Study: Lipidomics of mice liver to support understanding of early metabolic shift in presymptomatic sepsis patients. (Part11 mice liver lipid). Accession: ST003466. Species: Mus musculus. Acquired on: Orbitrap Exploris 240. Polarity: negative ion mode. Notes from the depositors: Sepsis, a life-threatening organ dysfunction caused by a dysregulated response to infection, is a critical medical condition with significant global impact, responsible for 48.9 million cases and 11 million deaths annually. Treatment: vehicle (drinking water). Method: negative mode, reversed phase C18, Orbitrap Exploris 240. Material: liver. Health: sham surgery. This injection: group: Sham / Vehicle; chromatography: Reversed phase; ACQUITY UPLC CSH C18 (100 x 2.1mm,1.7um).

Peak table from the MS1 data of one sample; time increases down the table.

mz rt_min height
225.897 7.40 1.0e5
1092.492 7.40 1.0e5
221.842 7.40 9.9e4
208.977 7.40 9.4e4
304.914 7.41 3.3e5
219.845 7.41 2.0e5
252.997 7.41 1.8e5
204.974 7.41 1.0e5
502.138 7.41 1.0e5
254.957 7.41 9.5e4
972.501 7.41 8.6e4
299.002 7.42 5.1e5
346.018 7.42 3.5e5
341.049 7.42 2.0e5
306.937 7.42 1.7e5
228.960 7.42 1.4e5
962.468 7.42 1.3e5
911.529 7.42 1.2e5
229.874 7.42 1.1e5
726.508 7.42 8.7e4
465.246 7.42 8.3e4
815.505 7.43 1.4e5
242.943 7.43 1.3e5
271.007 7.43 1.2e5
288.936 7.43 1.1e5
512.166 7.43 1.1e5
1118.508 7.43 9.7e4
982.533 7.44 5.1e5
986.468 7.44 3.6e5
1050.520 7.44 3.3e5
988.549 7.44 2.5e5
904.540 7.44 1.9e5
950.180 7.44 1.9e5
896.185 7.44 1.8e5
848.482 7.44 1.4e5
924.487 7.46 3.8e5
886.491 7.46 1.8e5
903.150 7.46 1.7e5
932.103 7.46 1.5e5
1048.438 7.46 1.3e5
869.565 7.46 1.2e5
892.171 7.46 9.4e4
870.166 7.47 5.6e5
842.546 7.47 3.5e5
570.466 7.47 2.3e5
844.551 7.47 1.7e5
833.511 7.47 1.6e5
872.486 7.47 1.4e5
597.485 7.47 1.4e5
902.506 7.47 1.3e5
838.185 7.47 1.3e5
1006.522 7.47 9.5e4
859.188 7.47 9.0e4
648.482 7.48 4.6e5
947.181 7.48 4.3e5
950.494 7.48 2.7e5
749.581 7.48 1.7e5
937.544 7.48 1.3e5
861.186 7.48 1.2e5
966.556 7.48 1.0e5
1068.494 7.48 9.2e4
864.575 7.49 5.4e5
816.179 7.49 4.8e5
793.141 7.49 2.0e5
653.088 7.49 1.9e5
923.507 7.49 9.5e4
815.178 7.50 5.2e5
893.158 7.51 1.7e5
655.068 7.51 1.6e5
951.499 7.51 1.5e5
810.479 7.51 1.2e5
953.125 7.51 9.5e4
989.493 7.52 1.3e5
744.562 7.53 2.3e5
788.619 7.53 2.1e5
671.099 7.53 1.5e5
654.089 7.53 1.4e5
789.576 7.53 1.3e5
227.494 7.53 1.3e5
794.140 7.53 1.2e5
870.492 7.54 1.1e5
203.087 7.55 5.5e5
201.071 7.55 2.5e5
685.151 7.55 2.0e5
803.464 7.56 4.0e5
742.539 7.56 3.6e5
203.074 7.57 2.7e5
807.193 7.57 2.2e5
834.566 7.57 1.6e5
200.643 7.59 2.3e5
200.637 7.59 1.2e5
200.894 7.59 1.1e5
836.544 7.60 1.6e5
952.491 7.60 1.3e5
641.107 7.61 1.9e5
759.190 7.61 1.8e5
876.574 7.61 1.8e5
593.122 7.62 3.8e5
505.051 7.62 2.7e5
937.542 7.62 1.0e5
757.190 7.63 2.2e5
888.531 7.63 1.5e5
935.527 7.63 1.3e5
886.517 7.64 4.1e5
1007.535 7.64 2.3e5
758.190 7.64 2.0e5
445.084 7.64 1.7e5
522.195 7.64 1.1e5
989.494 7.64 1.0e5
916.540 7.65 4.2e5
902.111 7.65 2.7e5
993.485 7.65 2.3e5
936.539 7.65 2.0e5
1061.477 7.65 1.5e5
948.492 7.65 1.5e5
873.555 7.65 1.4e5
934.523 7.66 3.5e5
607.328 7.66 2.7e5
871.183 7.66 2.1e5
938.474 7.66 1.4e5
947.496 7.66 1.0e5
877.578 7.66 1.0e5
860.519 7.67 4.0e5
887.528 7.67 2.7e5
922.494 7.67 2.6e5
793.169 7.67 2.2e5
990.481 7.67 1.8e5
465.246 7.67 1.3e5
851.563 7.67 1.2e5
208.977 7.67 1.2e5
873.157 7.68 3.3e5
954.509 7.68 2.0e5
1016.483 7.68 1.4e5
984.532 7.68 1.4e5
928.505 7.68 1.4e5
1006.458 7.68 1.1e5
829.193 7.68 1.0e5
1032.532 7.68 9.6e4
346.018 7.69 5.3e5
819.550 7.69 4.4e5
494.244 7.69 3.1e5
1062.476 7.69 2.5e5
688.492 7.69 2.0e5
1006.523 7.69 1.5e5
1130.462 7.69 1.5e5
1084.470 7.69 8.4e4
1068.493 7.71 2.6e5
862.517 7.71 1.5e5
944.489 7.71 9.4e4
1022.496 7.71 8.1e4
300.013 7.71 7.9e4
341.049 7.72 3.0e5
239.949 7.72 1.0e5
1136.483 7.72 9.2e4
894.546 7.72 8.7e4
440.888 7.72 8.4e4
252.997 7.73 2.2e5
204.974 7.73 2.1e5
254.957 7.73 1.1e5
211.949 7.73 8.8e4
992.477 7.73 8.4e4
242.943 7.74 1.7e5
271.007 7.74 1.7e5
228.960 7.75 2.1e5
1094.508 7.76 1.4e5
222.028 7.76 9.6e4
1026.520 7.77 3.7e5
843.166 7.77 1.8e5
964.545 7.78 3.5e5
960.539 7.78 1.5e5
1088.491 7.78 1.3e5
942.556 7.78 1.3e5
913.544 7.78 1.3e5
948.508 7.78 1.1e5
821.551 7.78 1.1e5
846.569 7.78 9.6e4
980.523 7.78 9.2e4
818.547 7.79 4.4e5
786.529 7.79 2.9e5
1497.073 7.79 1.2e5
828.658 7.79 9.5e4
962.552 7.79 8.9e4
882.193 7.80 1.1e5
990.550 7.80 8.7e4
880.538 7.81 2.9e5
893.155 7.81 1.8e5
869.166 7.81 1.1e5
837.186 7.81 8.9e4
929.433 7.81 8.5e4
959.536 7.82 4.6e5
878.591 7.82 3.9e5
833.189 7.82 3.9e5
521.082 7.82 2.7e5
852.493 7.82 2.3e5
231.932 7.82 1.9e5
1496.070 7.82 1.6e5
920.477 7.82 1.3e5
914.537 7.82 1.3e5
950.463 7.82 1.1e5
803.106 7.82 1.1e5
871.165 7.82 1.1e5
832.588 7.82 1.1e5
838.431 7.82 1.0e5
876.490 7.82 1.0e5
580.494 7.82 8.5e4
836.474 7.84 4.2e5
567.088 7.84 3.6e5
879.194 7.84 2.8e5
814.539 7.84 2.8e5
912.537 7.84 1.8e5
1066.411 7.84 1.6e5
900.482 7.85 4.6e5
845.566 7.85 1.9e5
421.227 7.85 1.4e5
883.434 7.85 1.4e5
863.162 7.85 1.3e5
801.503 7.85 1.2e5
943.478 7.85 1.0e5
925.439 7.85 9.1e4
796.466 7.86 3.6e5
872.488 7.86 3.1e5
773.533 7.86 2.6e5
823.480 7.86 2.3e5
884.439 7.86 1.4e5
943.558 7.86 9.7e4
870.166 7.86 9.2e4
239.903 7.86 8.3e4
738.594 7.87 2.6e5
738.576 7.87 2.4e5
998.424 7.87 2.3e5
858.451 7.87 1.8e5
890.456 7.87 1.5e5
942.469 7.88 1.3e5
926.428 7.88 1.1e5
953.436 7.88 9.1e4
875.486 7.89 3.2e5
1004.440 7.89 2.4e5
997.421 7.89 1.1e5
1072.429 7.89 9.2e4
937.456 7.90 3.5e5
864.455 7.90 1.1e5
512.166 7.90 1.1e5
502.137 7.91 1.1e5
205.840 7.91 1.0e5
207.837 7.91 9.8e4
229.874 7.92 1.2e5
215.868 7.92 9.3e4
217.866 7.92 8.3e4
254.957 7.93 1.0e5
221.842 7.95 1.8e5
313.054 7.95 9.7e4
837.584 7.96 1.1e5
242.943 7.97 3.0e5
440.888 7.97 1.8e5
1076.112 7.97 1.7e5
1073.115 7.97 9.7e4
294.885 7.97 7.9e4
1091.106 7.98 3.3e5
1077.113 7.98 2.2e5
1055.093 7.98 1.9e5
1065.121 7.98 1.5e5
1090.181 7.98 1.4e5
1035.160 7.98 1.4e5
1038.129 7.98 1.3e5
1068.065 7.98 1.1e5
1104.132 7.98 8.5e4
995.199 7.99 3.6e5
1065.213 7.99 3.0e5
1079.112 7.99 3.0e5
1063.229 7.99 2.4e5
836.581 7.99 2.0e5
1048.115 7.99 1.8e5
1075.112 7.99 1.4e5
1064.124 7.99 1.1e5
1115.226 7.99 9.6e4
1071.179 8.00 5.6e5
1074.179 8.00 3.5e5
993.201 8.00 2.7e5
981.227 8.00 1.6e5
310.931 8.00 1.3e5
995.127 8.00 1.3e5
378.918 8.00 1.1e5
1028.099 8.00 1.0e5
742.160 8.00 1.0e5
1020.430 8.00 9.9e4
954.434 8.00 8.5e4
1092.103 8.01 3.8e5
1090.105 8.01 3.3e5
1008.460 8.01 1.3e5
1177.158 8.01 1.1e5
1012.232 8.01 1.0e5
508.876 8.01 9.6e4
1006.154 8.01 8.9e4
227.493 8.01 8.6e4
1074.113 8.01 8.1e4
1027.194 8.02 5.3e5
224.027 8.02 4.3e5
1080.112 8.02 2.5e5
1078.113 8.02 2.2e5
669.120 8.02 2.1e5
968.485 8.02 2.0e5
1089.183 8.02 1.7e5
742.538 8.02 1.1e5
502.859 8.02 1.1e5
225.025 8.03 3.6e5
462.116 8.03 2.4e5
1049.115 8.03 2.3e5
863.493 8.03 2.2e5
741.160 8.03 1.6e5
976.232 8.03 1.5e5
985.213 8.03 1.5e5
902.504 8.03 1.2e5
1036.156 8.03 1.0e5
1114.226 8.03 9.7e4
1034.159 8.03 9.6e4
891.466 8.03 9.2e4
822.481 8.04 4.3e5
1092.426 8.04 2.4e5
463.114 8.04 1.9e5
203.074 8.04 1.7e5
947.494 8.04 1.2e5
1067.118 8.04 1.1e5
867.186 8.04 1.0e5
946.440 8.04 1.0e5
729.177 8.04 8.5e4
911.464 8.04 8.3e4
987.154 8.04 8.1e4
1100.133 8.05 3.1e5
1024.437 8.05 3.1e5
507.121 8.05 2.7e5
1047.116 8.05 2.0e5
909.449 8.05 1.8e5
1063.124 8.05 1.8e5
201.071 8.05 1.6e5
978.441 8.05 1.6e5
1023.436 8.05 1.4e5
835.520 8.05 1.1e5
969.492 8.05 1.1e5
212.911 8.05 1.0e5
1098.442 8.05 1.0e5
1005.153 8.05 8.6e4
579.070 8.07 2.2e5
824.481 8.07 2.0e5
952.439 8.07 1.8e5
1160.413 8.07 1.6e5
916.470 8.07 1.5e5
938.183 8.07 8.9e4
955.551 8.07 7.9e4
1030.455 8.08 2.8e5
878.504 8.08 2.7e5
849.494 8.08 2.6e5
973.220 8.08 2.1e5
946.493 8.08 1.7e5
868.187 8.08 9.6e4
773.533 8.09 4.0e5
776.523 8.09 3.3e5
926.499 8.09 3.0e5
884.471 8.09 2.8e5
898.503 8.09 1.9e5
827.519 8.09 1.3e5
1093.430 8.09 1.2e5
994.485 8.09 1.2e5
968.423 8.09 1.2e5
794.142 8.09 9.5e4
862.490 8.10 4.2e5
203.082 8.10 1.5e5
377.272 8.10 1.5e5
927.561 8.10 1.4e5
910.453 8.11 1.2e5
937.182 8.11 1.2e5
291.200 8.11 8.0e4
848.486 8.12 2.9e5
865.591 8.12 2.4e5
796.597 8.12 1.4e5
744.052 8.12 1.3e5
842.582 8.12 1.2e5
654.089 8.12 1.1e5
923.079 8.12 1.1e5
951.452 8.12 1.0e5
277.184 8.12 8.7e4
864.446 8.12 8.5e4
896.185 8.13 5.4e5
774.536 8.13 2.3e5
893.162 8.13 1.4e5
861.183 8.13 1.3e5
859.185 8.13 1.2e5
914.457 8.13 1.2e5
903.152 8.14 4.3e5
1480.038 8.14 3.7e5
932.105 8.14 2.7e5
933.107 8.14 2.6e5
744.227 8.14 1.2e5
860.185 8.14 1.2e5
862.597 8.14 1.1e5
671.099 8.14 1.1e5
952.184 8.15 1.1e5
830.493 8.15 1.0e5
876.479 8.16 3.2e5
491.359 8.16 2.8e5
653.088 8.16 1.6e5
